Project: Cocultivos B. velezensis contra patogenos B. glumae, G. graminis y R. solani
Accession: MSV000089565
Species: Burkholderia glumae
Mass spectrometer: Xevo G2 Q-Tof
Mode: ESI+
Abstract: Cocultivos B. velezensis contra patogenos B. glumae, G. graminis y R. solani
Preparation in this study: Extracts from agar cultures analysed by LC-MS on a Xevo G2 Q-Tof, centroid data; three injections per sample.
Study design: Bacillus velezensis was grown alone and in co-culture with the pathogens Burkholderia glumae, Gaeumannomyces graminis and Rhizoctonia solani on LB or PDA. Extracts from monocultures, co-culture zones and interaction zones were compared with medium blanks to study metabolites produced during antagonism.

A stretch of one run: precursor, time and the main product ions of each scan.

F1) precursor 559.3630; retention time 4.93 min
95.0607 34
111.0952 40
137.1113 739
138.1128 48
139.1246 46
155.1220 793
155.1892 68
156.1243 113
157.1275 49
217.0776 355
219.0823 31
235.0890 999
236.0936 40
326.2989 36
392.7783 83
398.1756 41
449.4157 41
542.3435 40

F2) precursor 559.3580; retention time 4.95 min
84.0544 62
111.0957 167
137.1111 390
138.1175 44
155.1221 999
156.1281 133
217.0826 336
232.2085 49
235.0903 741
245.1152 56
325.2809 66
338.1241 98
381.0781 241
468.7390 47
489.3327 40
541.3455 58
542.3596 49
559.3662 62

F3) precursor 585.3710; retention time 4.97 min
98.9879 26
125.0021 192
137.1124 226
161.1053 24
163.1286 327
181.1370 58
243.0930 80
244.1806 24
247.2532 21
261.1071 999
262.1144 117
277.1443 27
467.7772 23

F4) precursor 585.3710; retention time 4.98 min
72.0878 22
121.0691 39
125.0030 278
135.1013 41
137.1104 147
163.1280 168
164.1281 29
165.1356 67
181.1354 160
243.0831 33
243.0974 36
256.1715 24
261.1050 999
262.1172 56
294.8450 21
316.6852 32
325.2783 29
468.7359 27

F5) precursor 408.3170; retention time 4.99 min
81.0722 26
108.0858 243
109.0956 27
117.0643 28
124.0807 235
125.0807 45
136.0799 999
137.0857 117
140.0661 23
152.0750 528
153.0766 43
390.3137 329
391.3098 92

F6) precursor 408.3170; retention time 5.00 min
108.0845 262
109.0862 43
123.0749 62
124.0795 378
134.0611 31
136.0795 999
137.0842 133
150.0625 23
152.0749 752
153.0769 24
154.0939 49
390.3098 185
391.3113 89
392.3152 23

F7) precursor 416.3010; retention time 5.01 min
81.0493 250
95.0640 39
138.0717 999
139.0718 128
156.0829 79
416.2992 21

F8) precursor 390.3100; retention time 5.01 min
70.0708 25
94.0687 64
108.0826 128
108.0906 54
109.0872 25
115.0568 43
117.0609 68
124.0823 35
125.0082 23
136.0793 999
137.0782 240
154.0926 26
163.1526 25
174.0859 28
178.1641 34
185.0206 25
373.3036 26
390.3090 298

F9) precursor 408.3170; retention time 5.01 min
108.0847 286
109.0893 22
123.0741 41
124.0798 302
125.0831 30
134.0637 25
136.0800 999
137.0841 91
150.0570 45
152.0755 694
153.0787 78
154.0931 37
390.3086 357
391.3143 76

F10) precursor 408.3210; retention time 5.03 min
108.0852 111
123.0711 27
124.0795 355
125.0856 22
134.0645 40
136.0798 999
137.0836 116
152.0749 775
153.0787 56
154.0912 30
390.3074 476
391.3124 118

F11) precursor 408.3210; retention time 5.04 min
108.0844 223
109.0875 33
123.0719 32
124.0801 364
125.0821 33
134.0651 26
136.0799 999
137.0839 115
152.0746 706
153.0777 55
154.0894 29
390.3091 318
391.3133 74

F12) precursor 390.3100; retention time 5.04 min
93.0598 23
108.0862 236
117.0653 49
136.0798 999
137.0872 53
152.0799 31
390.3120 180

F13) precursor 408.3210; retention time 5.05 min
108.0845 78
123.0730 49
124.0790 391
134.0636 34
136.0802 999
137.0842 83
152.0749 727
153.0791 66
154.0927 28
390.3068 482
391.3107 105

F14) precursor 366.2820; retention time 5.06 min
81.0475 358
95.0643 31
138.0693 999
138.1043 38
139.0743 90
146.0146 40
156.0822 128
168.0520 24
205.1736 20
221.1579 32
287.8643 64
324.3291 36
336.1436 35

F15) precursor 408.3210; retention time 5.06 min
108.0842 250
118.0685 26
123.0727 22
124.0792 333
125.0829 23
134.0649 40
136.0798 999
137.0841 63
150.0585 28
152.0755 743
153.0801 32
390.3093 330
391.3163 71

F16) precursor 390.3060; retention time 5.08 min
77.0336 22
80.0537 25
82.0694 22
95.0668 37
108.0870 127
109.0901 32
120.0819 35
121.0325 32
136.0787 999
137.0744 26
137.0890 31
154.1051 42
175.0785 44
238.1663 20
390.3091 313

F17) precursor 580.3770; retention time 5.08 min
70.0674 48
71.0535 56
97.0858 59
100.0751 83
114.0942 999
115.0970 124
131.0888 97
132.1070 87
138.0672 78
177.1643 51
178.1324 48
268.0978 48
394.2977 46
394.4180 73
435.2946 48
484.0410 67
485.8351 113
504.7810 56

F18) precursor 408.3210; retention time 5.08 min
108.0846 253
117.0658 20
123.0715 56
124.0797 316
134.0619 53
136.0797 999
137.0857 113
150.0614 29
152.0753 724
153.0799 33
154.0887 67
390.3084 406
391.3141 86

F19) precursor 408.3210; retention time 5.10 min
108.0846 50
123.0628 20
124.0803 308
125.0826 41
134.0680 29
136.0800 999
137.0851 82
150.0586 21
152.0751 681
153.0752 67
390.3066 488
391.3083 75

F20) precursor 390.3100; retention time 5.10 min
80.0489 36
81.0737 64
108.0863 120
117.0780 36
136.0813 999
137.0824 134
149.0317 131
152.0758 36
152.1515 39
154.0917 63
208.0931 37
222.1260 42
262.7920 36
271.8580 37
290.1890 45
294.1259 57
307.8597 48
372.3333 37

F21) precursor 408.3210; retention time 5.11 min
72.0472 26
108.0840 270
109.0885 25
123.0754 43
124.0796 338
125.0800 29
134.0669 22
136.0796 999
137.0862 72
152.0755 677
153.0776 39
154.0960 21
252.1478 22
390.3096 281
391.3148 109

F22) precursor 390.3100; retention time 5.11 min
91.0613 47
108.0894 332
118.0579 43
118.0695 44
123.0562 39
136.0544 57
136.0799 999
137.0766 242
138.0543 41
138.0663 39
149.0293 92
152.0730 39
154.0939 44
208.1168 39
210.0160 59
264.2682 80
270.2810 39
357.2584 70

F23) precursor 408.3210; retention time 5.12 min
108.0848 106
123.0654 21
124.0796 355
134.0647 26
136.0797 999
137.0815 75
138.0868 31
152.0746 677
154.0885 34
390.3050 470
391.3109 131
392.3188 23

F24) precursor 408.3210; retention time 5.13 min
96.0783 21
108.0844 249
123.0756 20
124.0788 189
125.0800 51
134.0657 66
136.0801 999
137.0827 82
152.0752 641
153.0793 77
154.0972 33
390.3094 254
391.3162 74

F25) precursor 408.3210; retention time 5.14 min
108.0849 110
117.0602 20
123.0721 60
124.0788 613
125.0827 25
134.0659 45
136.0799 999
137.0865 91
152.0746 748
153.0702 59
154.0968 32
239.2484 25
390.3065 407
391.3138 202
392.3090 27

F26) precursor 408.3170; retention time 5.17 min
77.0445 23
80.0593 20
91.0566 28
95.0850 84
108.0865 173
109.0926 34
117.0625 31
123.0718 34
124.0798 557
136.0788 874
137.0872 104
152.0745 999
153.0774 72
154.0967 31
155.0981 39
240.2403 30
390.3062 311
391.3046 85

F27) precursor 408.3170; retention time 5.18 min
77.0425 39
108.0852 357
123.0718 87
124.0789 254
125.0797 92
134.0624 44
136.0808 999
137.0837 140
148.1169 50
150.0596 56
152.0757 615
152.1262 23
153.0796 33
154.0899 65
230.0009 85
390.3179 229
391.3130 72
392.3101 27

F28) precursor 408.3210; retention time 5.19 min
84.0886 35
93.0647 31
95.0888 28
108.0831 209
108.1013 37
118.0683 78
120.0745 146
124.0806 318
134.0674 56
136.0796 999
137.0843 33
150.0588 38
152.0598 89
152.0767 593
153.0787 112
177.8949 22
390.3130 210
390.3442 33

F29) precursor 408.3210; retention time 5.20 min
91.0646 37
95.0915 27
108.0841 255
124.0809 285
134.0635 43
136.0795 999
137.0856 104
152.0753 864
155.0848 55
172.1255 60
173.0710 39
207.1691 45
247.8958 35
285.8236 32
371.1501 70
390.3034 288
391.3123 78
392.3191 90

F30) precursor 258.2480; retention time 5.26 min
57.0735 63
62.0669 106
71.0904 312
72.0483 761
72.0887 69
73.0469 49
90.0569 179
91.0617 49
130.0782 75
136.0781 133
212.2412 945
213.1089 57
213.2518 235
230.2550 999
231.2622 165
240.2311 102
240.2450 98
241.2475 94

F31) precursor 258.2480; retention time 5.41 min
62.0659 85
69.0732 59
71.0902 195
72.0467 657
73.0521 109
85.1044 69
98.0624 69
107.0528 62
118.0780 81
136.0806 59
149.1152 64
208.2284 66
212.2360 135
230.2519 999
230.9854 59
240.2400 586
241.2416 78
242.0714 85

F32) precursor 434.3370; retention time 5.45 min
108.0847 187
123.0701 26
124.0782 185
134.0641 61
136.0795 999
137.0844 77
148.0796 23
150.0586 21
152.0757 539
153.0776 25
154.0888 29
160.0831 28
162.0967 25
174.0959 51
398.3097 74
399.3182 22
416.3244 483
417.3280 101

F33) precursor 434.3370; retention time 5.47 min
108.0854 210
109.0903 21
124.0800 174
134.0679 28
136.0797 999
137.0855 126
152.0752 546
153.0810 27
160.0781 25
166.0924 20
174.0947 55
175.1056 30
208.0986 27
272.2063 21
398.3142 45
416.3246 579
417.3310 130

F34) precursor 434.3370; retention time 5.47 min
106.0704 23
108.0844 138
118.0701 28
124.0794 251
125.0826 21
134.0639 66
136.0795 999
137.0835 115
148.0786 44
150.0610 21
152.0756 486
153.0790 52
154.0909 40
174.0992 34
175.0997 54
398.3146 49
416.3250 574
417.3285 136

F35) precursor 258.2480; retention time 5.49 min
57.0744 63
71.0913 65
72.0455 653
78.9928 55
85.1044 190
93.0646 57
140.9618 53
149.0902 59
165.0808 57
171.1227 55
187.1166 91
209.1340 103
212.2404 320
213.2485 112
227.1456 103
230.2546 999
240.2398 418
241.2323 158

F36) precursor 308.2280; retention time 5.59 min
86.0649 29
102.0501 41
121.0682 23
157.0992 25
164.9291 23
192.8766 31
207.8867 104
208.8652 23
209.8769 999
210.8829 160
211.8761 99
227.8914 179
228.8982 75
229.8875 90
250.9075 91
268.9234 36
273.9848 23
286.9220 22

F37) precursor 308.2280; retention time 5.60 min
135.0903 67
157.0726 29
157.0948 23
171.1176 21
192.8787 70
196.0901 23
207.8819 33
209.8798 999
210.8821 209
211.8853 35
227.8901 186
228.9001 83
229.8798 30
245.8935 35
250.9047 81
255.2213 25
268.1036 22
268.9254 51

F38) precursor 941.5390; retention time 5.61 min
941.5402 999

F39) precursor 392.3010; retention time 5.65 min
81.0483 297
95.0624 41
138.0706 999
139.0720 121
156.0811 47

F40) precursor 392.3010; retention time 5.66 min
81.0483 259
95.0642 47
138.0707 999
139.0725 112
156.0816 38

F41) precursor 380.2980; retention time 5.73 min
81.0482 259
95.0644 63
138.0707 999
139.0729 104
156.0767 43

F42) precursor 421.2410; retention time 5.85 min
100.9729 95
118.0664 38
120.9738 76
141.0896 75
145.0782 31
146.9860 999
149.1027 31
171.8363 35
186.0600 32
199.0518 60
203.0484 103
221.0611 244
297.1114 47
309.1715 35
321.1533 217
322.1555 88
323.1553 45
421.2448 202

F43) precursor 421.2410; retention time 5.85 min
120.9694 40
139.0810 23
141.0932 145
144.1329 45
146.9859 999
147.1217 27
147.9903 31
152.0757 26
189.1010 25
201.0389 32
203.0453 29
221.0613 400
226.0557 22
321.1515 261
327.1791 32
328.8252 22
421.2451 23

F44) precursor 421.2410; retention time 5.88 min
141.0933 71
146.9864 999
147.9879 21
203.0498 117
221.0593 460
222.0601 21
321.1495 471
322.1550 36
421.2375 170

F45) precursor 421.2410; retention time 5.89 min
120.9698 27
141.0935 77
146.9862 999
203.0517 70
221.0609 359
222.0666 26
321.1524 336
421.2432 130

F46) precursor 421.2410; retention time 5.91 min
120.9692 24
141.0944 169
142.0963 33
146.9864 999
203.0392 62
203.0513 125
221.0604 572
241.1884 31
321.1494 471
322.1499 34
421.2389 249

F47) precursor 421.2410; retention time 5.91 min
120.9698 54
141.0938 139
146.9870 999
147.9917 36
148.9877 23
203.0471 98
203.0591 25
221.0623 488
222.0634 73
281.0339 53
321.1520 375

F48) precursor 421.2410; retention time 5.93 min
144.9931 25
146.9864 999
147.9893 43
162.9523 26
173.0274 30
190.1187 41
193.1671 25
203.0496 128
203.1120 24
215.0636 23
221.0612 533
241.1863 33
249.2383 24
265.1292 26
321.1503 445
322.1579 30
388.7682 39
421.2427 206

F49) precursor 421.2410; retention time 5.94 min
96.0913 25
109.1063 25
116.0677 24
130.0805 32
141.0934 171
146.9863 999
158.0624 22
172.1118 21
203.0529 36
221.0616 299
239.1267 27
277.1261 20
321.1535 441
322.1590 61
403.8728 23
421.2385 169

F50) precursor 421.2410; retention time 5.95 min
120.9676 35
123.0775 39
136.0648 38
136.0792 42
138.0686 73
146.9861 999
147.9922 35
148.9921 86
152.0732 101
203.0444 73
214.9926 44
221.0655 209
274.2212 56
317.2252 41
321.1494 344
322.1548 41
347.8380 42
404.3411 37

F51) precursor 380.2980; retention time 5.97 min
81.0480 269
82.0514 39
95.0636 62
138.0702 999
139.0733 113
156.0831 45

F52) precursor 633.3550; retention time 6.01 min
98.0370 18
111.0471 48
112.0519 16
127.0409 41
142.0644 32
155.0743 17
156.0830 32
170.0963 11
171.0667 24
186.0924 34
199.0977 50
200.1082 14
215.0976 36
259.1193 16
271.1599 11
287.1546 54
303.1498 22
633.3532 999

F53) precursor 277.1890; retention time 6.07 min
91.0588 77
95.0558 97
123.0479 125
129.0763 69
131.0917 132
133.1047 83
133.9161 89
146.0805 64
149.9106 66
159.0851 90
163.0820 84
167.9242 66
179.1132 999
180.1149 102
217.1653 105
219.1387 217
235.1762 878
236.1831 145

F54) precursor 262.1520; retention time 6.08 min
144.0861 31
145.0674 40
145.0961 36
146.0709 38
146.1036 38
147.0750 32
172.0817 34
173.0912 29
186.0986 100
187.1058 120
202.1288 37
203.1361 149
206.0868 36
232.1049 158
233.1053 28
246.1187 999
247.1253 259
262.1497 246

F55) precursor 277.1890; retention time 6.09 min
95.0511 64
105.0723 61
115.0570 52
116.0671 53
117.0739 67
123.0504 109
131.0927 98
132.9090 89
133.9166 80
149.9132 56
150.9162 55
159.1211 58
161.1011 52
179.1114 995
180.1174 87
217.1655 125
219.1422 151
235.1752 999

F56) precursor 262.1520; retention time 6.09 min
91.0595 26
131.0529 22
145.0659 52
146.1039 48
147.0698 24
186.0958 115
187.1026 144
188.1117 54
202.1289 27
203.1371 158
204.1335 28
206.0867 69
232.1054 132
233.1084 27
246.1191 999
247.1243 361
248.1256 54
262.1505 213

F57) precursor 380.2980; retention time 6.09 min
81.0484 320
82.0523 34
95.0674 21
134.0631 28
138.0702 999
139.0739 72
156.0850 102
354.2928 35

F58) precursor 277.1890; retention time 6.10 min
115.0568 57
129.0723 51
131.0944 37
132.9073 55
133.9176 101
149.9110 69
154.0828 51
159.0851 42
163.0809 58
179.1118 866
180.1148 97
189.1349 51
201.1308 41
217.1637 54
218.1679 55
219.1435 99
235.1750 999
236.1777 137

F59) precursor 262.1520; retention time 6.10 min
117.0732 38
145.0905 30
146.0651 49
146.1020 53
160.1163 33
173.0896 36
186.0975 99
187.1052 122
202.1293 37
203.1379 217
204.1362 31
206.0880 33
232.1027 213
233.1051 40
246.1194 999
247.1260 365
248.1273 49
262.1508 393

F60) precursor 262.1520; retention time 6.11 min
93.0716 42
144.0422 25
145.0682 52
146.0633 50
146.1002 44
160.0802 22
172.0822 22
173.0885 47
186.0968 143
187.1063 132
188.1120 36
203.1382 162
206.0810 63
232.1022 106
233.1077 25
246.1201 999
247.1268 308
262.1499 271

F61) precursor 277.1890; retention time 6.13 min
91.0579 136
93.0328 85
95.0873 108
123.0494 123
131.0843 95
133.9118 145
135.1209 87
149.9117 287
150.9218 111
151.9154 100
177.1580 129
179.1117 815
180.1098 160
191.1118 79
195.9183 95
219.1490 112
235.1751 999
236.1744 250

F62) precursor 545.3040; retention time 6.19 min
98.0377 16
111.0430 48
127.0414 56
128.0448 17
135.0467 26
140.0862 17
141.0559 15
141.1186 28
142.0671 46
156.0786 23
157.0792 20
186.0954 23
215.0951 57
263.1117 14
349.1690 25
486.8000 13
503.5591 18
545.2984 999

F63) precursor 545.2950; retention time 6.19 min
111.0461 42
112.0497 14
118.0255 7
127.0410 42
142.0610 7
152.0132 8
156.0807 42
171.0696 33
199.0932 12
199.1060 12
215.0923 26
215.2148 11
278.1393 17
292.1432 8
349.1733 21
408.2347 23
441.2336 24
545.3000 999

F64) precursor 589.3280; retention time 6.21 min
111.0418 81
127.0438 50
138.1192 24
155.0742 40
171.0683 24
199.0965 29
230.1336 40
243.1280 31
259.1233 29
274.0797 51
355.1190 24
383.2005 27
408.2227 26
486.2724 48
507.2957 30
516.3253 24
547.0969 37
589.3227 999

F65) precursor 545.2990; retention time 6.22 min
111.0443 59
112.0520 27
127.0391 92
142.0685 48
155.0733 13
156.0766 40
171.0706 16
199.1023 25
202.0768 55
214.1264 14
215.0817 18
215.0948 54
335.1708 16
349.1758 28
425.2073 12
441.2316 27
442.2266 24
545.3021 999

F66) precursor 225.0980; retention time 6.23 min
69.0007 81
74.0207 27
77.0423 773
77.0665 32
78.0454 39
81.0739 28
97.9720 28
105.0372 999
106.0403 193
181.0790 29

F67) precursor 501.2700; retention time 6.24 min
83.0134 49
98.0384 42
127.0479 16
155.0682 30
171.0684 30
199.0993 23
248.1225 17
291.1442 34
305.1148 43
305.1374 105
335.1567 31
342.0900 17
367.1502 19
381.2006 17
383.1881 24
396.2155 53
407.7929 26
501.2694 999

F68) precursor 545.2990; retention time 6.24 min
86.0438 31
91.0572 21
95.0484 19
95.0581 19
111.0504 36
127.0415 51
155.0752 41
180.0713 19
214.1638 21
235.0809 27
239.1951 21
292.2833 28
349.1685 36
391.1666 55
441.2307 20
452.2013 20
475.8195 45
545.2989 999

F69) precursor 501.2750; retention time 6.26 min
83.0173 45
98.0442 33
111.0501 39
112.0500 40
113.0464 30
161.0263 42
171.0724 46
263.1148 38
291.1428 49
292.1509 37
305.1365 58
309.1140 52
381.1220 33
381.1759 61
396.1910 52
407.7924 113
486.2388 29
501.2716 999

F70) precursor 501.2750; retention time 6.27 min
97.1071 23
112.0545 37
142.0665 27
158.1217 33
171.0686 78
179.9938 27
208.9905 25
213.1712 21
233.1057 23
233.1184 28
264.1096 32
266.1034 22
297.1873 40
309.1750 41
369.1435 60
407.7871 22
448.3972 22
501.2691 999

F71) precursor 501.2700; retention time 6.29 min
98.0394 71
132.0396 68
135.0940 86
138.0735 68
140.0854 100
142.0609 80
142.1262 74
148.8856 68
164.0979 109
222.0877 80
283.2669 94
321.2081 118
382.2753 115
390.8076 183
397.2025 139
407.7984 91
414.8445 97
501.2672 999

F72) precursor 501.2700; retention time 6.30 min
98.0322 158
110.0846 139
118.0623 480
136.0746 145
137.1159 177
151.0447 177
156.0779 139
161.1426 139
170.1173 139
181.1042 196
195.1044 152
221.0734 145
255.2411 152
287.9976 183
325.1554 177
397.1916 196
501.2639 999

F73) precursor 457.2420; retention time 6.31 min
81.0665 37
95.0642 112
109.0442 36
123.0788 31
132.0795 31
138.0695 999
139.0783 40
200.1139 27
260.9643 98
261.1153 33
265.1685 61
266.0832 29
288.0040 56
323.2713 126
337.1545 26
337.3000 73
380.2762 39
457.2469 129

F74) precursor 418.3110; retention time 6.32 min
81.0473 289
95.0629 112
138.0702 999
139.0721 126
156.0833 33
243.1144 37
398.2639 36
418.3100 41
